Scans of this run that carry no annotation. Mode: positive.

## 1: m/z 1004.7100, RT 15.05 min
{"mz": [1004.696,953.425,906.506,902.444,885.689,845.644,727.463,710.072,656.441,351.162,198.977], "h": [999,100,85,104,127,173,69,108,92,81,85]}

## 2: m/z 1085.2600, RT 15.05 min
{"mz": [1085.248,1070.405,970.948,912.603,906.959,892.993,861.569,849.138,764.820,760.493,741.958,605.385,537.424,117.090], "h": [999,40,30,47,45,30,38,42,48,37,45,89,52,30]}

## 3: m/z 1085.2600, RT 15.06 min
{"mz": [1085.269,1064.484,894.945,848.224,829.248,743.002,614.713,611.872,372.082,313.198,143.109], "h": [999,85,85,280,123,114,119,170,191,76,89]}

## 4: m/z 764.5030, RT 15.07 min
{"mz": [764.513,747.799,709.229,707.219,703.525,683.588,660.914,649.509,632.936,612.402,605.921,597.338,593.354,564.375,550.861,537.648,511.315,438.196,432.790,431.092,407.897,372.115,372.102,357.072,268.010,191.939,157.128,156.942], "h": [999,72,46,35,37,43,33,61,48,50,37,41,35,33,44,41,52,33,41,33,61,79,50,33,39,33,39,39]}

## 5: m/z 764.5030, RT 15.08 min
{"mz": [764.504,738.514,729.581,718.331,701.658,688.060,682.988,676.550,658.049,643.390,642.307,633.871,628.656,603.401,565.386,552.962,549.365,515.593,479.052,448.289,431.095,407.237,373.107,373.078,370.113,357.073,224.073,167.117], "h": [999,54,67,110,59,67,120,105,90,77,61,51,61,61,64,54,51,72,61,51,59,61,67,95,54,54,72,92]}

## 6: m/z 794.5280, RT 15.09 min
{"mz": [794.516,775.800,756.531,755.565,750.478,731.711,731.622,731.539,677.923,643.411,603.123,594.165,568.051,537.320,386.149,212.176,133.087,97.889], "h": [999,67,50,67,84,73,53,59,84,50,61,50,103,56,70,81,56,50]}

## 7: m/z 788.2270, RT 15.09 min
{"mz": [767.518,747.015,743.968,714.531,698.560,688.509,679.473,677.458,670.938,655.849,655.425,629.410,605.420,603.162,504.842,502.947,447.123,429.108,424.289,371.225,371.094,371.017,349.267,321.073,195.097,171.102,117.090], "h": [333,703,537,333,333,370,463,444,370,463,370,425,537,759,444,389,333,703,999,481,333,389,333,370,351,463,481]}

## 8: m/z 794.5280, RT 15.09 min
{"mz": [794.535,761.802,756.911,754.462,735.491,730.832,710.625,677.786,676.819,651.047,623.447,594.554,554.880,458.183,438.293,425.029,363.290,337.688,311.002,296.891,203.093,182.122], "h": [999,39,26,42,26,84,36,33,42,39,43,35,29,48,32,27,45,35,48,33,35,36]}

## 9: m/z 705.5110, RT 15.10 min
{"mz": [696.032,694.416,689.643,688.543,677.774,670.519,664.961,621.445,607.393,603.951,600.887,597.421,575.145,519.550,450.273,380.742,370.136,284.211,169.126,117.097,87.041,86.102], "h": [545,605,636,636,757,787,666,545,605,575,545,938,938,696,545,848,545,666,575,999,545,848]}

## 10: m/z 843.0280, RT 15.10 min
{"mz": [840.520,802.950,801.708,797.599,783.715,760.982,741.513,740.831,731.491,726.077,703.847,702.467,698.514,658.494,648.681,641.476,532.424,514.256,500.306,467.326,465.190,449.199,379.287,275.936,199.080,175.136,100.111], "h": [454,345,908,363,345,381,999,327,508,799,890,563,363,345,545,436,418,363,399,363,327,545,853,581,490,381,345]}

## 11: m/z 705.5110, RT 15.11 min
{"mz": [697.343,696.899,691.485,689.438,688.432,685.957,677.781,677.429,663.452,657.407,649.925,641.667,614.584,571.360,569.453,559.472,555.872,531.049,503.366,463.294,447.318,408.316,380.747,255.165,175.142], "h": [465,558,441,627,441,418,953,511,418,488,418,674,651,465,534,488,465,441,581,999,534,488,465,441,441]}

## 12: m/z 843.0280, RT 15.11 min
{"mz": [828.731,798.568,786.489,784.180,744.166,711.241,704.481,698.474,641.411,574.383,554.886,496.325,456.372,434.878,292.909,291.192,197.022], "h": [165,174,192,275,220,999,165,165,174,165,229,165,183,220,742,183,266]}

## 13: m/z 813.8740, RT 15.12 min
{"mz": [813.879,794.531,773.973,755.503,733.734,679.298,650.596,644.220,591.386,571.562,500.079,323.935,251.194], "h": [999,55,50,48,74,50,48,48,62,94,43,62,67]}

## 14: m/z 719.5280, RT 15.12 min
{"mz": [708.092,674.604,662.560,642.312,639.338,638.944,635.384,523.479,514.461,491.344,473.970,391.025,382.243,379.739,378.339,365.223,343.043], "h": [521,434,543,434,391,999,413,391,651,413,543,478,434,391,500,456,500]}

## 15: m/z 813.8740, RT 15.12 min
{"mz": [813.873,804.578,771.711,760.489,739.452,730.639,730.604,722.480,712.166,692.775,574.857,480.449,475.158,424.159,419.370,347.162,302.089,302.073,217.119,151.080], "h": [999,34,115,56,36,37,41,34,51,31,34,31,42,31,54,31,39,34,39,41]}

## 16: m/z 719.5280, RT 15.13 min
{"mz": [719.535,697.416,678.460,675.659,673.467,656.622,589.916,519.359,491.336,482.802,478.327,464.297,453.866,443.082,423.326,412.261,389.391,389.263,288.280,219.208,194.079,101.063], "h": [999,45,115,43,45,43,119,82,54,63,43,50,48,43,61,41,89,65,58,39,104,43]}

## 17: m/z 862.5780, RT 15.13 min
{"mz": [862.571,827.615,739.979,721.816,675.436,675.109,654.504,608.215,584.470,578.492,455.950,338.170,335.726,249.898], "h": [999,80,89,97,135,80,195,106,85,80,89,85,106,80]}

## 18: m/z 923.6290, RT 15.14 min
{"mz": [923.627,901.617,864.764,839.626,836.375,824.553,817.786,778.482,684.489,641.094,543.277], "h": [999,145,196,152,218,174,239,196,181,174,131]}

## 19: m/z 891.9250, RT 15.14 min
{"mz": [891.932,875.064,851.881,848.743,798.201,738.046,681.778,679.110,616.926,581.441,483.285,221.077,115.079], "h": [999,91,73,73,63,94,73,87,84,423,70,66,80]}

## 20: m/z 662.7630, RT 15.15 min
{"mz": [650.047,645.498,640.819,584.871,584.196,579.445,577.398,551.350,551.328,550.793,495.275,442.124,330.967,303.089,303.039,149.079,125.139,108.056], "h": [296,352,253,324,253,253,999,324,408,253,535,366,296,324,450,267,619,549]}

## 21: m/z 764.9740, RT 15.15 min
{"mz": [764.966,763.066,747.969,724.482,700.279,695.315,662.748,598.357,546.370,433.160,409.253,403.460,291.187,271.911,260.018,208.146,208.134,89.061], "h": [190,190,450,180,200,320,190,350,270,240,200,240,190,999,220,280,260,180]}

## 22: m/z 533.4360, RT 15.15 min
{"mz": [485.323,474.494,473.208,385.187,305.182,243.947,223.134,197.152,176.997], "h": [500,500,500,611,666,999,749,500,555]}

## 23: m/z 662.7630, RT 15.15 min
{"mz": [621.409,608.370,607.393,601.445,601.351,578.842,552.329,551.324,513.370,497.322,492.597,464.847,462.382,394.257,141.099,112.121], "h": [411,548,862,411,352,686,372,725,352,431,999,411,725,647,450,450]}

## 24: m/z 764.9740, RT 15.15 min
{"mz": [764.969,730.608,724.913,724.596,723.525,719.261,686.673,676.209,674.455,653.451,650.895,599.335,593.368,582.226,570.432,469.144,367.157,312.261,299.187,263.079,175.141,159.142], "h": [408,367,408,489,408,408,428,612,367,999,449,408,469,367,408,408,387,428,408,408,713,367]}

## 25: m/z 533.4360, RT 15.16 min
{"mz": [533.444,494.147,465.246,451.971,450.312,402.261,399.258,399.033,203.066], "h": [999,308,136,304,154,126,131,117,93]}

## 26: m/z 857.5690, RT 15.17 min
{"mz": [857.570,839.728,836.302,801.432,795.532,705.847,685.599,672.455,622.797,618.401,616.460,457.161,441.309,383.044,339.204,327.257,298.738,165.110], "h": [999,59,62,56,94,53,53,71,77,68,62,144,103,53,141,68,68,250]}

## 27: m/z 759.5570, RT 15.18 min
{"mz": [759.555,756.097,739.487,731.838,731.465,731.169,730.849,719.483,675.504,668.433,641.465,544.534,510.994,489.053,470.370,449.057,423.083,389.990,355.070,175.170,153.086,137.096,124.085], "h": [999,140,140,249,218,739,662,156,140,303,140,148,350,195,171,241,148,218,272,210,257,140,226]}

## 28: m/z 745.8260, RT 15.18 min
{"mz": [740.522,737.506,719.145,717.476,705.487,698.459,679.475,605.720,601.514,556.956,483.421,301.705,265.157,228.143,211.110,195.013,191.187,117.100,89.060], "h": [513,256,500,270,472,405,553,553,310,270,256,297,256,270,256,513,297,999,270]}

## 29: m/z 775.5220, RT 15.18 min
{"mz": [775.514,761.616,760.716,734.906,715.624,648.100,591.375,554.471,546.509,486.332,478.362,411.483,393.014,351.196,351.146,343.751,295.226,245.193,243.943,179.119,173.111,115.067], "h": [999,42,68,42,47,59,89,87,42,173,110,56,49,56,47,47,59,56,42,77,63,59]}

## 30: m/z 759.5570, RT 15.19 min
{"mz": [759.561,754.333,748.104,734.448,731.822,731.508,731.147,730.496,723.493,718.963,709.627,691.625,580.919,544.744,518.410,505.335,505.108,444.033,389.243,361.212,355.078,340.129,319.149,269.965,263.150,173.120,159.138,155.178], "h": [999,110,178,123,131,76,199,326,93,106,85,97,101,101,85,135,80,93,106,148,106,80,106,101,220,144,80,93]}

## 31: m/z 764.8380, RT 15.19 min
{"mz": [764.844,637.514,635.220,622.453,600.385,548.343,530.378,435.324,416.076,402.793,395.170,337.175,284.075], "h": [999,28,21,23,21,24,72,30,28,28,24,36,21]}

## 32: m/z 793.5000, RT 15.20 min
{"mz": [793.510,776.643,766.172,765.842,765.498,764.833,709.112,708.590,695.449,691.433,622.425,606.406,541.359,536.422,533.456,521.392,449.299,440.353,435.109,426.295,383.250,283.270,255.244,184.220,165.113,155.071,108.084], "h": [999,204,169,160,213,249,160,178,160,160,160,160,249,160,311,373,169,187,160,373,169,249,658,178,160,169,346]}

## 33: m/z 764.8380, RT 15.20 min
{"mz": [764.849,746.629,738.219,737.539,719.931,706.475,706.435,701.602,694.404,691.487,680.703,680.504,680.107,545.357,518.849,487.441,436.999,436.204,118.094], "h": [999,61,26,30,40,31,29,26,27,56,30,34,26,47,41,63,59,27,37]}

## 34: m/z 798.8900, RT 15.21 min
{"mz": [772.544,771.129,744.544,739.480,697.902,674.682,647.037,590.346,566.183,554.924,477.136,456.326,406.012,402.268,297.178,293.176,267.103,243.059], "h": [531,425,383,510,468,468,425,531,999,404,383,404,489,383,468,446,425,446]}

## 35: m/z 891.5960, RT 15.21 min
{"mz": [891.598,870.061,846.603,828.587,828.009,779.865,600.930,561.272,556.389,551.395,505.576,455.131,429.070,281.052,279.099,125.060,117.100], "h": [999,87,129,121,83,79,75,75,108,75,83,75,83,83,129,75,87]}

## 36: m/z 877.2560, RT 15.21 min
{"mz": [877.252,783.078,750.150,715.864,699.448,685.691,647.428,500.668,467.087,427.245,187.078], "h": [999,45,33,33,56,75,57,50,31,97,31]}

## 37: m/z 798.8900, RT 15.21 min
{"mz": [782.546,781.540,779.044,776.201,771.541,771.435,768.515,762.229,723.262,716.967,680.470,641.624,635.569,588.428,565.514,522.843,311.301,263.136,192.158], "h": [226,215,269,999,236,193,269,333,204,312,236,312,226,215,376,473,312,226,204]}

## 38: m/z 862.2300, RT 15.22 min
{"mz": [862.237,815.590,794.976,726.165,638.420,624.579,607.866,583.353,565.726,545.953,531.465,530.864,527.434,337.806,235.052,208.125,173.119], "h": [999,323,213,161,109,99,125,125,130,130,213,94,187,109,104,94,120]}

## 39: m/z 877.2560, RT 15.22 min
{"mz": [877.256,854.593,836.990,818.736,809.344,797.764,764.853,764.646,755.524,579.425,563.362,501.209,472.079,407.940,307.198,263.194,222.796,115.085,85.105], "h": [999,67,69,79,50,57,48,43,55,43,67,52,48,72,55,43,55,203,165]}

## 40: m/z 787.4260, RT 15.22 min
{"mz": [781.552,760.500,726.724,721.569,691.562,679.432,678.449,656.559,619.923,601.783,592.391,533.461,479.755,438.280,427.186,409.265,405.104,358.131,338.211,302.209,250.910,155.176,101.103], "h": [373,360,373,280,266,253,413,266,240,440,240,559,266,373,360,280,386,426,999,266,280,320,266]}

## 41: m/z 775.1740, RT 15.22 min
{"mz": [775.168,768.500,756.135,754.003,735.923,733.986,684.415,682.565,628.414,573.842,542.368,526.132,490.759,475.305,469.282,445.337,436.150,281.247,253.197,235.060,215.144,130.061,101.109], "h": [999,201,193,184,201,158,210,219,166,184,175,158,219,622,158,158,219,158,210,166,210,184,158]}

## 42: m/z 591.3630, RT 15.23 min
{"mz": [563.454,560.864,551.491,550.473,523.319,511.301,458.296,441.809,423.083,421.923,388.036,180.994,83.085], "h": [730,807,692,961,922,922,692,807,807,999,692,807,807]}

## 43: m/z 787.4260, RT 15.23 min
{"mz": [785.325,769.563,765.828,765.523,747.971,724.952,722.472,670.663,611.900,570.442,554.387,524.894,505.318,496.355,456.333,439.795,418.259,387.387,338.198,216.922,186.121], "h": [296,234,469,604,296,247,999,222,259,308,913,222,247,284,222,308,259,308,247,222,271]}

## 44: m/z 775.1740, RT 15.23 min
{"mz": [749.492,742.915,731.499,717.965,692.831,615.580,612.649,555.444,552.837,456.266,448.311,447.280,375.167,285.330,284.229,239.212,121.913], "h": [344,310,534,586,362,413,586,431,344,344,999,379,517,344,379,396,517]}

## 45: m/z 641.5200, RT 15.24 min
{"mz": [637.154,597.098,595.513,560.932,555.199,546.371,542.596,471.578,367.252,325.201,301.177,282.281,268.261,235.095,233.016,203.027,106.956], "h": [408,367,408,408,387,714,489,408,367,999,815,836,489,428,367,367,489]}

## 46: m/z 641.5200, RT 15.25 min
{"mz": [626.891,614.392,606.601,598.890,560.945,416.288,409.766,363.294,362.758,342.203,293.219,286.265,214.151], "h": [724,849,600,549,600,549,450,574,999,600,574,549,724]}

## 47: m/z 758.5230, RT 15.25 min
{"mz": [745.464,730.833,730.799,721.943,717.449,705.475,699.647,682.495,681.610,679.448,655.430,631.606,577.375,534.344,525.283,518.848,498.822,467.831,466.795,433.784,396.257,390.252,282.053,209.060], "h": [414,292,244,256,256,268,329,341,232,317,536,268,244,439,256,280,402,451,280,244,999,573,670,366]}

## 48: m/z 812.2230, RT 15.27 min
{"mz": [786.162,783.575,767.520,759.498,750.002,744.804,728.597,696.449,693.965,679.468,663.410,662.785,490.841,437.266,371.056,359.900,275.173,259.167,175.136,117.093,97.105], "h": [288,272,333,288,333,303,484,348,303,303,303,515,999,484,288,303,303,272,303,303,545]}

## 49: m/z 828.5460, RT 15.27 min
{"mz": [828.550,812.967,788.878,787.474,769.715,703.001,581.522,581.262,397.957,282.132,277.141,141.913], "h": [999,29,37,29,148,34,34,39,29,34,34,35]}

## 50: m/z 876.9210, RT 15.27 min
{"mz": [876.915,871.599,855.602,813.212,785.192,776.756,743.254,707.957,690.018,615.389,601.770,585.469,580.838,419.884,381.973,354.101,337.234,161.126], "h": [999,29,36,56,56,36,59,27,38,29,27,116,38,30,45,36,32,32]}

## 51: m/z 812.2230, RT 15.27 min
{"mz": [796.508,795.521,789.847,789.500,782.527,751.484,750.746,745.583,694.769,650.483,643.888,639.397,579.268,563.392,558.496,525.872,525.828,505.336,481.534,448.260,446.787,334.336,209.141,195.095,137.134,116.085,81.066], "h": [491,327,509,545,382,345,436,327,327,509,436,363,491,473,436,400,545,400,345,509,527,400,454,327,509,999,382]}

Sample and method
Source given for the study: cover crops
Study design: Root exudates of about 19 cover crop species were profiled by untapped LC-MS/MS in data-dependent acquisition mode. Each species has about three replicates, alongside pooled QC and blank samples. The design supports comparing exudate profiles between species.
Preparation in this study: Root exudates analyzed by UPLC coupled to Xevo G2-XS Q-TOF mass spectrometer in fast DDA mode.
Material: root exudate
Study: CoverCrop RootExudates LCMS/MS DDA
MassIVE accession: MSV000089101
